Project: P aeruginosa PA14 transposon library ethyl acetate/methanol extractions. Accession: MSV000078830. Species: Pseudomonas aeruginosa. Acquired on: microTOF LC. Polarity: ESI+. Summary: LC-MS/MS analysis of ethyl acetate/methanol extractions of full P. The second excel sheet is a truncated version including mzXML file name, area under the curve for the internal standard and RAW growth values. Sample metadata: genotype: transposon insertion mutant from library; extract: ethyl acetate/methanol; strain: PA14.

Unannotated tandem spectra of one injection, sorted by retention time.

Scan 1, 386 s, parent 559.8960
166.085 999
333.181 585
418.221 573
276.044 500
102.127 487
265.172 451
144.075 439
407.292 439
455.326 439
223.160 402
250.184 402
148.117 390
302.256 378
388.162 366
488.356 366
71.082 353
163.141 353
339.145 353
221.146 341
355.260 341
525.249 341
233.075 329
314.038 329
511.889 329
359.188 317
375.199 317
377.219 317
87.044 305
391.169 280
272.171 268
289.159 268
360.188 268
443.301 268
558.338 268
458.268 256
529.399 256

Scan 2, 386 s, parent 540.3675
177.113 999
144.077 867
377.202 542
421.242 482
166.085 457
296.338 434
290.179 421
186.080 409
537.395 397
505.276 385
134.091 361
514.314 349
526.251 349
89.063 337
174.073 337
294.155 337
498.278 337
287.136 325
212.093 313
274.099 301
301.138 301
340.331 301
370.363 301
423.990 301
485.332 301
497.271 301
178.116 289
537.296 289
161.128 277
303.117 277
441.210 253
244.111 241
281.301 241
414.307 241
309.188 229

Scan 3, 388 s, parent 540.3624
540.356 999
377.213 24
537.350 19
378.219 18
443.302 16
269.246 14
85.064 14
232.123 14
278.263 14
393.215 13
177.111 13
305.100 13
260.167 12
181.011 12
153.131 11
228.120 11
349.220 11
391.183 11
315.203 10
375.176 10
441.331 10
236.141 10
497.281 10
107.068 10
297.236 10
517.761 10
272.204 9
282.221 9
525.272 8

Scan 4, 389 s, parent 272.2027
272.201 999
270.183 331
184.074 286
172.074 203
159.069 201
185.080 192
175.063 61
160.067 60
186.086 59
121.093 45
174.083 45
198.093 44
173.091 40
214.122 38
187.099 37
162.052 33
258.212 31
161.076 28
144.088 23
156.087 22

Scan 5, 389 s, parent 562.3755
181.158 999
163.147 814
199.169 631
559.417 550
560.420 386
182.161 170
97.102 109
164.148 82
191.189 80
241.193 73
125.106 70
110.103 65
209.184 63
87.074 60
300.111 60
306.048 58
308.192 58
95.080 54
139.112 54
272.204 51
107.088 49
210.195 49
153.126 46
217.174 46
336.194 44
482.165 43
115.101 41
242.075 41
250.900 41
459.239 41

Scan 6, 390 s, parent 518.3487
518.344 999
515.392 73
379.758 40
133.082 38
144.073 37
166.094 36
177.112 36
192.076 33
402.484 29
162.142 28
378.207 26
477.224 26
331.164 26
420.233 26
355.214 25
288.185 24
516.398 24
227.072 23
439.366 22
456.348 22
273.141 20
189.057 19
233.066 18
483.371 18
289.171 17
292.279 17
493.357 17
249.137 16
343.255 16
428.070 16

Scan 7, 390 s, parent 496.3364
496.332 999
493.822 73
289.160 60
177.114 59
89.054 45
378.216 45
304.289 43
393.115 41
73.025 40
171.026 34
272.215 32
341.804 31
403.713 31
81.068 28
179.045 28
288.240 28
373.241 28
276.035 27
168.013 26
225.060 26
333.186 25
429.297 25
215.057 24
287.148 24
386.257 24
421.240 24
494.569 18

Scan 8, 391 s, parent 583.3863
583.381 999
437.316 724
385.215 305
239.157 236
438.313 110
386.226 80
357.182 74
273.183 71
233.115 69
267.034 67
324.245 67
169.045 63
201.183 61
439.343 61
267.294 58
387.215 58
188.068 56
198.085 54
271.175 54
284.249 54
313.362 54
337.107 54
347.199 52
301.184 50
211.140 48
327.117 46
354.146 45
147.110 43
214.991 43
257.179 43
197.072 41
200.171 41
205.208 41
311.289 41
333.163 41
384.218 41

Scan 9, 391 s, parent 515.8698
402.228 999
144.073 934
496.335 847
363.138 738
260.156 716
288.214 629
471.325 629
70.071 521
177.130 521
378.220 521
512.390 521
258.151 456
102.882 434
303.189 434
416.322 434
499.521 434
421.279 347

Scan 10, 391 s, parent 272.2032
272.201 999
270.187 542
159.068 491
184.074 325
172.074 261
185.082 144
186.096 111
188.071 98
158.063 84
198.090 61
209.042 59
168.079 56
175.064 56
173.082 51
199.063 50
206.058 44
228.130 44
183.067 43
160.075 41
224.057 40
187.099 39
204.150 39
130.063 37
133.053 34
147.072 34
131.068 29
211.102 29
224.888 29
156.075 27
171.217 27

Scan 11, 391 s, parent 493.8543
144.079 999
250.165 300
359.201 293
173.091 278
181.054 270
481.228 255
265.162 225
288.218 218
441.319 203
176.140 188
477.363 188
166.077 180
201.165 180
219.085 180
419.227 180
133.082 173
177.105 173
482.278 165
151.142 158
377.216 158
386.972 158
455.355 150
490.389 150
309.178 143
349.185 143
403.303 143
419.423 143

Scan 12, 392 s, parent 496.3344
89.054 999
163.027 528
340.321 500
116.068 485
313.057 485
314.344 485
177.115 471
144.073 457
157.093 457
245.149 442
482.259 428
67.052 414
441.212 414
109.096 400
471.304 400
377.328 385
311.143 371
265.256 357
493.372 342
284.271 314
338.208 314
432.380 314
476.222 314
232.153 300
439.219 300
452.259 300
457.329 300
257.128 285
494.718 271

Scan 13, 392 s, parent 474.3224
474.317 999
471.362 696
419.215 160
251.042 125
233.135 123
472.357 114
306.149 89
177.122 82
159.104 73
450.309 73
219.076 71
89.060 68
172.111 66
263.142 66
327.256 66
437.231 66
470.426 66
247.039 62
331.176 62
178.108 59
207.056 59
338.677 55
341.227 55
107.079 52
144.080 52
97.102 50
164.153 50
290.256 50
312.212 46
289.160 43

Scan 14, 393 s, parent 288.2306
272.198 999
286.182 843
186.057 762
273.208 652
175.063 514
188.070 230
187.060 194
231.163 187
159.068 183
274.213 178
176.069 140
196.080 131
202.082 126
230.155 122
189.079 113
245.157 97
232.172 92
200.072 90
120.043 86
258.188 83
146.061 81
147.071 74
233.183 70
241.144 63
246.182 63
195.920 61
214.086 61
160.079 59
183.067 59
216.095 59
270.178 59
262.047 56
162.052 54
171.067 54
174.048 50
212.104 50

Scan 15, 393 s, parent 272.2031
272.200 999
270.185 690
185.083 401
184.075 400
159.070 282
172.074 225
186.086 136
175.065 95
160.074 83
173.081 63
156.096 51
131.075 50
132.040 50
130.063 48
261.171 48
168.071 38
217.118 35
259.156 35
132.106 33
201.110 33
119.068 32
214.123 32
188.077 29

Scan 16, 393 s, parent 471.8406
161.023 999
458.379 975
166.102 928
116.050 856
262.223 809
400.390 714
376.202 690
437.245 666
452.327 666
251.053 642
320.328 642
289.171 619
268.024 595
439.273 595
467.348 595
173.116 571
235.114 571
247.049 571
355.238 571
390.428 571
368.356 523
184.181 500
177.114 476
469.359 476

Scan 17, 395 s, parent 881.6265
211.093 999
133.089 945
418.248 864
603.291 783
215.075 756
314.310 756
625.443 729
83.083 675
532.323 675
217.117 648
301.238 648
489.428 648
629.515 648
457.342 621
487.358 594
499.392 567
765.524 567
421.280 540
495.312 540
551.538 540
387.975 513
625.268 513

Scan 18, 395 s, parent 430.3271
427.342 999
428.344 501
120.079 486
166.085 273
167.089 195
175.151 138
228.130 131
286.230 112
211.102 105
90.062 97
121.079 97
311.284 82
318.155 82
365.352 82
336.194 71
382.333 71

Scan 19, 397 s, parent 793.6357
221.175 999
250.179 744
266.174 263
222.181 114
178.120 105
251.182 102
164.102 82
206.144 76
362.306 64
81.019 59
249.168 57
192.137 48
220.176 44
236.156 44
248.164 42

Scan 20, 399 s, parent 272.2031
272.201 999
270.182 418
159.068 353
172.075 211
185.080 160
184.075 153
160.067 98
175.058 81
186.082 67
173.074 36
177.037 33
238.114 32
168.079 31
204.113 30
163.141 28
187.090 28
199.108 28
174.056 26
176.063 23
230.146 23
202.088 22
170.068 21

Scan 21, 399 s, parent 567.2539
294.062 999
567.248 291
295.066 199
266.064 69

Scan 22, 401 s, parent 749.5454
749.538 999
274.185 46
270.178 29
273.201 24
573.350 21
469.366 19
273.115 17
286.187 16
364.208 16
172.069 14
262.047 14
276.160 14
406.325 14
578.383 13
287.191 13
295.141 13
384.330 13
221.137 12
352.157 12
367.243 12
381.312 12
463.299 12
362.325 11
278.104 11
387.260 11
396.280 11
332.221 10
391.322 10
321.184 10
371.297 10
424.293 10
496.306 10
641.099 9
676.068 9
746.040 9
395.280 9

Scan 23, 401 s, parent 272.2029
272.202 999
270.189 365
184.075 308
159.068 236
172.073 229
185.081 185
160.068 132
186.080 110
168.079 89
175.059 85
234.118 56
187.100 54
173.081 48
188.068 48
146.053 39
211.148 36
174.090 34
145.061 32
147.064 32
161.064 30
212.113 29
158.057 23
164.112 23

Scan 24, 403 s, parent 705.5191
705.514 999
89.054 19
172.111 19
313.369 18
550.312 18
377.167 17
70.065 17
230.117 16
314.208 14
385.231 14
425.305 14
260.162 13
481.284 13
162.052 12
555.347 12
274.153 12
262.058 11
327.087 11
563.488 10
361.040 10
361.318 10
469.403 10
580.423 10
225.251 9
288.207 9
561.296 9
351.201 8
703.262 7
703.094 7
703.463 7

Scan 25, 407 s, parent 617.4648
617.458 999
615.499 19
311.682 13
535.149 13
272.193 12
319.221 12
503.159 12
299.294 12
253.147 11
437.310 11
500.360 11
171.092 11
477.418 11
289.202 10
355.333 10
585.254 10
235.104 10
286.180 10
500.260 9
614.124 9
597.608 8
360.191 8
296.138 7
469.236 7
614.429 7
614.247 6

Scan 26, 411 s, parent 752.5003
752.498 999
386.237 201
385.237 169
388.239 126
463.237 115
479.162 112
421.247 88
188.112 83
280.202 83
298.204 83
392.319 83
709.398 83
166.094 80
305.134 80
297.324 75
327.059 75
471.366 75
728.353 75
348.245 70
177.122 67
366.389 67
573.412 67
260.132 64
296.204 64
389.358 62
480.278 62
510.421 62
351.165 59
479.273 59
606.902 59
485.334 56
490.473 54
289.171 51
387.231 51
513.377 51
520.493 51

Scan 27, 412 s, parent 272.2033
272.202 999
184.073 335
270.186 293
159.069 290
172.074 289
173.081 208
185.086 188
186.090 114
168.083 90
175.064 63
160.070 34
158.065 30
144.050 29
161.080 29
183.067 29
198.098 28
213.079 27
163.150 25
97.102 24
172.931 24
190.841 24
188.079 22
199.104 22
200.126 22

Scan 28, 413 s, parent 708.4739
708.469 999
177.113 93
89.054 71
333.191 59
705.381 57
421.253 51
188.103 43
144.077 42
195.126 41
377.211 39
488.288 38
616.296 37
634.564 37
133.094 36
354.205 36
147.118 35
210.112 33
134.092 32
161.129 32
337.259 32
471.303 32
579.334 32
158.093 31
444.324 31
155.125 30
162.117 30
260.132 30
213.117 29
378.220 29
90.056 28
203.122 27
243.157 27
303.134 27
498.382 27
706.395 27
169.188 26

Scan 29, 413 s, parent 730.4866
730.489 999
144.086 361
289.171 305
686.450 283
377.209 269
166.094 255
210.112 255
122.063 248
298.138 234
314.208 213
687.494 213
263.194 205
409.290 205
149.129 191
419.227 191
528.565 191
89.060 184
399.268 184
287.181 177
375.658 177
377.439 177
331.176 170
335.178 170
369.277 170
421.266 170
511.444 163
309.223 156
310.188 156
378.207 156
386.240 156
535.372 156
195.215 149
385.381 149
479.315 149
319.131 142
457.297 142

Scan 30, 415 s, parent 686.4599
686.455 999
133.083 55
177.112 50
166.085 47
314.236 37
144.075 33
243.117 28
260.172 26
455.341 24
361.173 20
591.269 20
377.212 19
463.264 19
83.083 19
223.142 19
71.083 18
176.089 18
652.967 17
88.047 17
275.177 17
386.257 17
265.172 16
313.361 16
378.256 16
151.095 15
289.149 15
388.289 15
413.289 15
391.208 14
432.247 14
571.398 14
629.355 14
575.045 14
205.153 13
378.405 13
421.226 13

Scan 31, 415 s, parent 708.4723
708.465 999
259.166 103
173.074 88
638.100 76
283.175 63
272.214 61
179.096 58
497.414 56
144.080 55
485.348 55
240.214 53
463.318 51
369.261 50
423.348 50
564.502 50
99.116 45
691.502 45
239.089 41
260.162 41
286.165 41
473.430 41
309.189 40
680.267 40
704.925 40
705.433 38
288.185 37
169.188 35
229.151 35
327.059 35
392.240 35
438.257 35
456.334 35
499.349 35
664.418 35
665.355 35
378.418 33

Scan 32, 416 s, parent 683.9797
133.082 999
188.103 954
166.089 729
377.209 522
333.188 432
177.109 396
469.347 396
283.172 378
144.077 342
115.081 333
141.157 333
113.052 315
97.102 306
309.189 297
199.119 288
680.982 288
152.107 279
221.137 279
146.099 270
183.205 270
223.132 261
334.198 252
260.172 243
414.308 243
481.270 243
71.083 234
445.291 234
89.057 225
161.112 225
321.110 225
443.289 225
427.305 216
516.356 216
169.196 207
359.201 207
441.318 207

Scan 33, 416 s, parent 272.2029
272.201 999
184.076 402
270.184 318
159.068 262
185.081 129
168.080 120
146.061 85
173.082 83
172.075 76
198.093 54
160.065 51
186.085 38
187.093 30
200.100 29
214.141 27
147.067 23
188.059 23
169.085 22
158.085 21
174.086 19
118.061 18
175.065 18
177.071 18
259.217 18

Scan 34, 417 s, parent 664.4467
664.440 999
144.072 42
177.112 27
377.213 23
89.060 21
311.300 16
188.103 14
166.090 14
333.193 13
133.084 13
286.191 12
567.307 12
223.151 12
265.162 11
490.190 10
540.486 10
662.494 10
465.263 10
134.091 9
178.107 9
232.123 9
419.226 9
507.307 9
180.104 8
210.126 8
392.255 8
135.090 8
207.056 8
221.142 8
336.229 8
259.164 8
375.176 8
479.230 8
390.414 7
613.327 7
500.343 7

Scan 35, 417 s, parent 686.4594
686.452 999
144.075 232
177.114 122
188.099 108
233.115 96
399.255 93
497.314 91
151.134 88
683.408 85
180.069 82
213.191 82
650.477 82
288.206 76
350.376 76
642.422 74
85.099 68
270.262 68
484.365 68
623.420 68
639.372 68
349.327 62
515.357 62
79.975 59
427.278 59
458.351 59
553.335 59
604.453 59
172.119 57
245.129 57
212.085 54
347.364 54
421.252 54
613.340 54

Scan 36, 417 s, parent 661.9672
177.114 999
166.092 921
419.231 453
133.086 414
289.192 414
377.207 390
613.324 375
144.075 359
260.171 351
595.336 304
73.063 297
456.756 297
341.367 289
87.045 281
175.092 281
286.184 281
117.086 273
483.364 265
322.373 258
331.172 258
221.137 250
89.064 234
443.302 234
258.151 226
261.171 226
421.246 226
510.333 226
273.204 219
247.119 211
551.313 203
659.072 203
200.099 195
463.291 195
657.375 195
199.099 180
485.333 180

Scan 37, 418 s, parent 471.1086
172.116 999
116.050 165
469.369 103
314.366 94
369.359 92
121.107 73
109.102 71
135.119 67
288.041 67
122.027 65
287.028 65
273.140 63
284.023 63
81.090 61
321.293 59
286.039 57
397.156 57
249.167 54
287.169 52
468.478 52
429.283 48
431.293 48
173.119 46
467.429 44
202.051 42

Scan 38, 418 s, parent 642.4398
133.087 999
144.077 703
188.097 642
377.210 571
232.133 459
283.258 459
166.085 398
80.055 387
260.162 367
221.136 347
312.301 347
286.165 336
333.179 336
200.099 326
620.623 326
421.231 316
89.060 306
138.107 306
334.187 296
436.218 296
255.230 285
122.070 275
223.103 275
110.070 265
348.339 265
247.049 255
259.155 255
463.236 255
197.224 245
567.307 245
613.345 245
158.092 235
177.116 235
179.096 235
357.222 235
202.142 224

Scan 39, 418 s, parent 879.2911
471.103 999
473.098 408
172.116 229
472.106 158
474.106 84
116.054 73
286.037 61

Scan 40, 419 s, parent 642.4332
642.427 999
144.074 30
89.059 16
289.161 11
375.196 11
221.137 10
305.149 10
177.110 9
333.191 9
479.245 8
557.407 8
133.086 8
222.133 8
463.250 7
265.166 7
624.185 6
331.170 6
494.575 6
188.103 5
283.264 5
286.183 5
469.347 5
125.095 5
419.214 5
